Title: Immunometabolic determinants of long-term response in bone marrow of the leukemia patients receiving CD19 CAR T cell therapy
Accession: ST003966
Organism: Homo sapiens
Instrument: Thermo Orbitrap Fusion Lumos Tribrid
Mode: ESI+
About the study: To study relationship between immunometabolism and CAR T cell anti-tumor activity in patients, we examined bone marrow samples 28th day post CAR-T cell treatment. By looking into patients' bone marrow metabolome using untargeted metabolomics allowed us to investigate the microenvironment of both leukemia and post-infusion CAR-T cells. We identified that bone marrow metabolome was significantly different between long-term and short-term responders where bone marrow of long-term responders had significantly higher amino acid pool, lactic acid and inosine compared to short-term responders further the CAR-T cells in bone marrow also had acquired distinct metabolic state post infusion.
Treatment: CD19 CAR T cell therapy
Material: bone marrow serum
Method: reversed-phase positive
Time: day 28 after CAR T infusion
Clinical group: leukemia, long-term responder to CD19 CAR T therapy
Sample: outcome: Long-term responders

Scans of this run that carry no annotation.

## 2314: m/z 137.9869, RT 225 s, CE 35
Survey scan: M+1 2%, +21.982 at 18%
mzs <- c(137.986, 114.970, 96.960, 95.085, 81.070, 78.949)
intensities <- c(114, 579, 214, 25, 66, 1000)

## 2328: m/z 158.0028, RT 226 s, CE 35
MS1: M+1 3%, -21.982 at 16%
mzs <- c(139.982, 125.002, 116.966, 115.970, 114.971, 111.968, 106.992, 98.975, 98.955, 97.007, 95.085, 88.952, 80.945, 79.948, 78.997, 72.937, 70.941, 70.065, 69.070, 67.054, 63.002, 60.986, 57.070, 55.934, 55.054, 54.947, 46.029, 43.018, 41.039)
intensities <- c(33, 222, 109, 38, 26, 112, 527, 22, 58, 893, 35, 33, 138, 64, 1000, 23, 115, 56, 27, 24, 33, 195, 36, 36, 25, 158, 33, 35, 30)

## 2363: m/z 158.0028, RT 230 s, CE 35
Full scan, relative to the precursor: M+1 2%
mzs <- c(139.982, 125.002, 116.966, 115.970, 114.971, 111.968, 106.992, 98.955, 97.959, 97.007, 95.085, 88.952, 80.945, 79.949, 78.997, 72.937, 70.941, 70.065, 67.054, 63.002, 60.986, 57.070, 56.965, 55.934, 55.054, 54.947, 43.018, 42.034, 41.038)
intensities <- c(32, 203, 113, 42, 24, 126, 546, 49, 20, 873, 34, 28, 167, 56, 1000, 34, 111, 38, 30, 36, 197, 30, 26, 54, 28, 151, 57, 23, 39)

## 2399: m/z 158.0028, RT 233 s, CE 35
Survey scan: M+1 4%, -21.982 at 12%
mzs <- c(139.982, 125.002, 116.966, 115.970, 114.971, 111.968, 106.992, 98.955, 97.959, 97.007, 95.085, 88.952, 80.945, 79.949, 78.997, 72.937, 70.941, 70.065, 69.070, 63.002, 60.986, 57.070, 55.934, 55.054, 54.947, 53.939, 46.029, 43.018, 41.038)
intensities <- c(32, 224, 119, 50, 21, 121, 590, 58, 22, 972, 42, 33, 154, 63, 1000, 53, 117, 58, 31, 46, 236, 42, 77, 27, 148, 23, 30, 47, 29)

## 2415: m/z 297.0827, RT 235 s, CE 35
mzs <- c(283.030, 281.051, 266.999, 265.021, 225.043, 144.070, 136.076, 93.036, 91.057, 73.047, 61.010)
intensities <- c(237, 339, 277, 79, 156, 76, 102, 69, 533, 1000, 66)

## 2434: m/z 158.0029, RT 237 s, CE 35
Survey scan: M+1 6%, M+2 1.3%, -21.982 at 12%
mzs <- c(139.982, 125.002, 116.966, 115.970, 114.971, 111.968, 106.992, 98.955, 97.959, 97.007, 95.085, 80.945, 79.949, 78.997, 78.949, 72.937, 70.941, 70.065, 63.002, 60.986, 57.070, 55.934, 55.054, 54.947, 43.018, 41.038)
intensities <- c(39, 234, 104, 60, 24, 145, 519, 42, 28, 903, 27, 159, 56, 1000, 28, 29, 133, 52, 41, 241, 29, 46, 46, 162, 49, 49)

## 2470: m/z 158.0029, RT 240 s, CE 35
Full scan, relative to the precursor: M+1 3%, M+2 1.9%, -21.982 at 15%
mzs <- c(129.985, 125.002, 116.966, 115.970, 111.968, 106.992, 98.975, 98.955, 97.007, 95.085, 88.952, 80.945, 79.949, 78.997, 78.949, 72.937, 70.941, 70.065, 67.054, 63.002, 60.986, 59.940, 57.070, 56.965, 55.934, 54.947, 53.939, 46.029, 43.018, 42.034, 41.038)
intensities <- c(24, 227, 113, 33, 112, 573, 25, 48, 846, 24, 23, 165, 78, 1000, 23, 38, 97, 46, 47, 33, 179, 26, 25, 33, 64, 158, 21, 24, 56, 34, 29)

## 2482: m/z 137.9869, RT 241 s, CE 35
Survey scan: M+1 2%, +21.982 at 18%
mzs <- c(137.986, 114.970, 96.960, 95.085, 81.070, 78.949, 67.054, 65.038)
intensities <- c(118, 636, 245, 38, 66, 1000, 28, 20)

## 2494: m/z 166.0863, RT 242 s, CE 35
mzs <- c(144.960, 139.982, 122.087, 121.084, 120.081, 116.966, 105.061, 104.057, 98.955, 95.076, 94.073, 80.945, 80.057, 64.950, 45.033)
intensities <- c(38, 160, 665, 101, 25, 562, 220, 48, 198, 35, 27, 1000, 45, 164, 45)

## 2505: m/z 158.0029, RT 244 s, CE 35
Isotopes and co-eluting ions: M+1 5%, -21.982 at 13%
mzs <- c(139.982, 125.002, 116.966, 115.970, 112.075, 111.968, 106.992, 98.956, 97.959, 97.007, 96.960, 95.085, 88.952, 80.945, 79.949, 78.997, 72.937, 70.941, 70.065, 67.054, 63.002, 60.986, 57.070, 56.965, 55.934, 55.054, 54.947, 46.029, 44.991, 43.018, 41.038)
intensities <- c(42, 235, 140, 73, 20, 134, 489, 36, 31, 869, 37, 41, 46, 142, 66, 1000, 24, 103, 60, 37, 42, 217, 32, 34, 56, 48, 162, 24, 23, 38, 31)

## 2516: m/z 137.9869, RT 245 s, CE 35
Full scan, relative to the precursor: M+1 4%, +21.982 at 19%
mzs <- c(137.986, 114.971, 110.060, 96.960, 95.085, 81.070, 78.949, 67.054, 65.038, 61.947)
intensities <- c(120, 667, 26, 226, 41, 70, 1000, 20, 22, 24)

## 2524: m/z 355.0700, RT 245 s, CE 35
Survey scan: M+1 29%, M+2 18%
mzs <- c(286.009, 285.009, 269.978, 268.978, 268.000, 93.054, 92.060, 92.057, 91.057, 75.044, 74.050, 74.046, 73.047, 62.989, 61.010)
intensities <- c(109, 62, 71, 33, 28, 23, 71, 126, 665, 23, 113, 163, 1000, 27, 39)

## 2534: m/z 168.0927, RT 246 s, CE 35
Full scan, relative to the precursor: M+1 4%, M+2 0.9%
mzs <- c(150.922, 139.982, 122.087, 121.084, 120.081, 116.966, 105.061, 104.953, 104.057, 103.054, 98.955, 95.076, 94.073, 93.061, 80.945, 80.057, 79.054, 71.034, 64.950)
intensities <- c(21, 92, 1000, 160, 48, 222, 337, 22, 89, 24, 91, 43, 23, 31, 464, 64, 21, 22, 51)

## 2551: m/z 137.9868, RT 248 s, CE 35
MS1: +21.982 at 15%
mzs <- c(137.986, 114.970, 96.960, 95.085, 81.070, 78.949)
intensities <- c(136, 1000, 151, 44, 82, 790)

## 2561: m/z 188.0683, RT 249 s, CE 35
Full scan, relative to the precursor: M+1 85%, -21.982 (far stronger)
mzs <- c(116.966, 115.970, 113.963, 80.945, 72.937, 70.942, 56.942, 55.934, 41.934)
intensities <- c(359, 380, 787, 381, 1000, 302, 405, 777, 261)

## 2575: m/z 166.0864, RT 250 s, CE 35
mzs <- c(139.982, 133.056, 127.971, 122.087, 121.084, 120.080, 116.966, 105.061, 104.057, 95.076, 94.073, 93.061, 80.945, 80.057, 79.054, 64.950, 63.989, 62.885)
intensities <- c(36, 28, 22, 1000, 168, 50, 64, 356, 74, 54, 31, 23, 140, 33, 35, 26, 24, 21)

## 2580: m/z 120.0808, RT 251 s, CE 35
mzs <- c(107.051, 105.061, 104.057, 101.122, 97.055, 96.052, 95.076, 93.060, 92.057, 56.032)
intensities <- c(59, 1000, 108, 74, 154, 344, 124, 193, 76, 53)

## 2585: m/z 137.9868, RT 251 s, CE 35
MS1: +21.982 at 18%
mzs <- c(137.986, 114.970, 96.960, 95.085, 81.070, 79.054, 78.949, 67.054, 65.038, 61.947)
intensities <- c(148, 1000, 167, 43, 89, 36, 833, 36, 26, 24)

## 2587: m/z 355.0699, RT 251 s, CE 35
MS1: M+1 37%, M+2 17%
mzs <- c(340.419, 328.744, 286.009, 285.010, 272.320, 269.979, 92.060, 92.057, 91.057, 75.043, 75.026, 74.050, 74.046, 73.047, 68.889, 61.010)
intensities <- c(26, 26, 111, 29, 26, 80, 85, 124, 803, 29, 35, 125, 194, 1000, 24, 26)

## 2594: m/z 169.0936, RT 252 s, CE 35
mzs <- c(134.841, 128.061, 123.090, 121.084, 104.057, 85.943)
intensities <- c(236, 283, 631, 1000, 279, 235)

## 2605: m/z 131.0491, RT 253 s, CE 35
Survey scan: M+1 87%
mzs <- c(116.966, 105.044, 103.054, 95.049, 93.036, 80.945, 77.038, 75.026, 71.929, 43.018)
intensities <- c(26, 41, 1000, 293, 41, 26, 146, 54, 36, 29)

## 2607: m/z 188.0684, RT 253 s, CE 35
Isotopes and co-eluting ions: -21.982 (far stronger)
mzs <- c(182.181, 171.930, 120.104, 116.966, 113.963, 90.947, 80.945, 72.937, 56.965, 56.942, 55.934)
intensities <- c(297, 306, 266, 338, 937, 328, 360, 1000, 304, 867, 570)

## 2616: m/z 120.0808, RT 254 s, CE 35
mzs <- c(116.928, 105.061, 65.628, 60.986, 60.696, 59.179, 57.780, 52.841, 46.475, 40.647)
intensities <- c(150, 1000, 138, 176, 132, 126, 126, 145, 113, 130)

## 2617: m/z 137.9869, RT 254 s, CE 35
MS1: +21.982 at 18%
mzs <- c(137.986, 114.970, 96.960, 95.085, 81.070, 78.949, 67.054, 41.038)
intensities <- c(114, 624, 205, 42, 99, 1000, 23, 22)

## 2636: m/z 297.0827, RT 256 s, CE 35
mzs <- c(283.030, 281.051, 266.998, 265.020, 253.084, 225.043, 91.057, 73.047)
intensities <- c(248, 214, 217, 84, 53, 110, 569, 1000)

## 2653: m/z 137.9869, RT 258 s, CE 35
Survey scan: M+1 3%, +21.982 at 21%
mzs <- c(137.986, 114.970, 110.060, 96.960, 95.085, 81.070, 78.949, 67.054, 65.038, 41.038)
intensities <- c(121, 686, 30, 240, 39, 68, 1000, 25, 25, 22)

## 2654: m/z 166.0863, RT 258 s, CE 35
mzs <- c(144.960, 139.982, 122.087, 121.084, 116.966, 105.061, 104.057, 98.955, 95.076, 80.945, 80.057, 64.950, 45.033, 42.034)
intensities <- c(44, 114, 343, 48, 436, 113, 20, 134, 23, 1000, 37, 142, 24, 27)

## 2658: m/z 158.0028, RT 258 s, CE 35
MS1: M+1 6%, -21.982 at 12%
mzs <- c(129.985, 125.002, 116.966, 115.970, 114.971, 111.968, 106.992, 98.955, 97.959, 97.007, 95.085, 88.952, 80.945, 79.949, 78.997, 72.937, 70.941, 70.065, 63.002, 60.986, 57.070, 56.965, 55.934, 55.054, 54.947, 43.018, 42.034, 41.038)
intensities <- c(21, 204, 110, 54, 20, 116, 483, 47, 24, 859, 24, 40, 164, 73, 1000, 26, 106, 53, 55, 234, 42, 27, 53, 36, 155, 42, 33, 27)

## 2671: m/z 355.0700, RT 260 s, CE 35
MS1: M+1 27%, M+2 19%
mzs <- c(350.137, 286.009, 285.009, 269.978, 268.979, 254.802, 92.060, 92.057, 91.057, 79.021, 75.043, 75.026, 74.050, 74.046, 73.047, 61.010)
intensities <- c(22, 124, 53, 41, 32, 21, 90, 106, 735, 23, 30, 33, 93, 153, 1000, 43)

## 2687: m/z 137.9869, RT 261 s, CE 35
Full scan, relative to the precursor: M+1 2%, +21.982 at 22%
mzs <- c(137.986, 114.970, 96.960, 95.085, 81.070, 78.949, 61.947, 55.054, 41.038)
intensities <- c(115, 594, 192, 37, 59, 1000, 23, 22, 24)

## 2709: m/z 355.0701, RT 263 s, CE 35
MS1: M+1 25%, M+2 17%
mzs <- c(287.007, 286.009, 285.009, 269.978, 268.979, 92.064, 92.060, 92.057, 91.057, 75.026, 74.050, 74.046, 73.047, 62.989, 61.010)
intensities <- c(30, 132, 59, 70, 31, 22, 130, 162, 1000, 46, 99, 122, 771, 22, 33)

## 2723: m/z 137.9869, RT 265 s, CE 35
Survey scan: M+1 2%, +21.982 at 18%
mzs <- c(137.986, 114.970, 96.960, 95.085, 81.070, 78.949, 67.054, 65.038, 61.947)
intensities <- c(101, 653, 206, 37, 73, 1000, 27, 24, 26)

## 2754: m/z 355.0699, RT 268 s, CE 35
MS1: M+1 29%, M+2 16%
mzs <- c(286.010, 285.009, 269.978, 268.978, 186.193, 128.127, 105.858, 92.060, 92.057, 91.057, 86.013, 75.026, 74.050, 74.046, 73.047, 70.083, 61.010, 60.965, 59.987)
intensities <- c(136, 85, 42, 26, 24, 26, 23, 73, 138, 774, 31, 32, 102, 155, 1000, 29, 38, 27, 23)

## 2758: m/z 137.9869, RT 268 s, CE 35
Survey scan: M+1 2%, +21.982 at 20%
mzs <- c(137.986, 114.970, 96.960, 95.085, 82.073, 81.070, 78.949)
intensities <- c(118, 604, 186, 41, 20, 71, 1000)

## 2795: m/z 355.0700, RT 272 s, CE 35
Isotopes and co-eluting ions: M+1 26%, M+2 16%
mzs <- c(286.010, 285.009, 269.977, 268.978, 92.060, 92.057, 91.057, 79.021, 75.026, 74.050, 74.046, 73.047, 62.989, 61.010)
intensities <- c(120, 46, 37, 37, 84, 130, 750, 26, 33, 75, 151, 1000, 27, 21)

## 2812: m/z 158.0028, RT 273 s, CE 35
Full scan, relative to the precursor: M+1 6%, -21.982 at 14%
mzs <- c(139.982, 125.002, 116.966, 115.970, 111.968, 106.992, 98.955, 97.959, 97.007, 95.085, 88.952, 80.945, 79.949, 78.997, 70.942, 70.065, 63.002, 60.986, 57.070, 55.934, 55.054, 54.947, 46.029, 43.018, 42.034, 41.038)
intensities <- c(39, 163, 124, 62, 111, 516, 53, 30, 894, 29, 38, 164, 59, 1000, 96, 37, 35, 191, 22, 31, 26, 158, 22, 48, 33, 32)

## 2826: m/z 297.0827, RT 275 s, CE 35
mzs <- c(283.030, 281.051, 266.999, 265.019, 227.023, 225.042, 181.935, 129.866, 107.085, 91.057, 73.047)
intensities <- c(144, 264, 219, 80, 62, 113, 76, 60, 62, 473, 1000)

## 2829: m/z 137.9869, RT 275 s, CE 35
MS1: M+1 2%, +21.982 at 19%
mzs <- c(137.986, 114.970, 96.960, 95.085, 81.070, 78.949, 67.054, 61.947, 41.039)
intensities <- c(108, 600, 217, 35, 62, 1000, 25, 24, 28)

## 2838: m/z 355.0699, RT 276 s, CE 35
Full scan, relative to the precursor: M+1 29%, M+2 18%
mzs <- c(286.009, 285.009, 269.978, 268.979, 92.060, 92.057, 91.057, 75.043, 74.050, 74.046, 73.047, 61.010)
intensities <- c(130, 58, 44, 44, 88, 157, 853, 31, 82, 187, 1000, 60)

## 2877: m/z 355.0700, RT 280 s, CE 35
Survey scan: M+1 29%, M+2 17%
mzs <- c(286.009, 285.009, 269.978, 268.978, 92.060, 92.057, 91.057, 75.043, 75.026, 74.050, 74.046, 73.047, 62.989, 61.010)
intensities <- c(127, 77, 76, 23, 94, 156, 823, 37, 39, 141, 189, 1000, 26, 48)
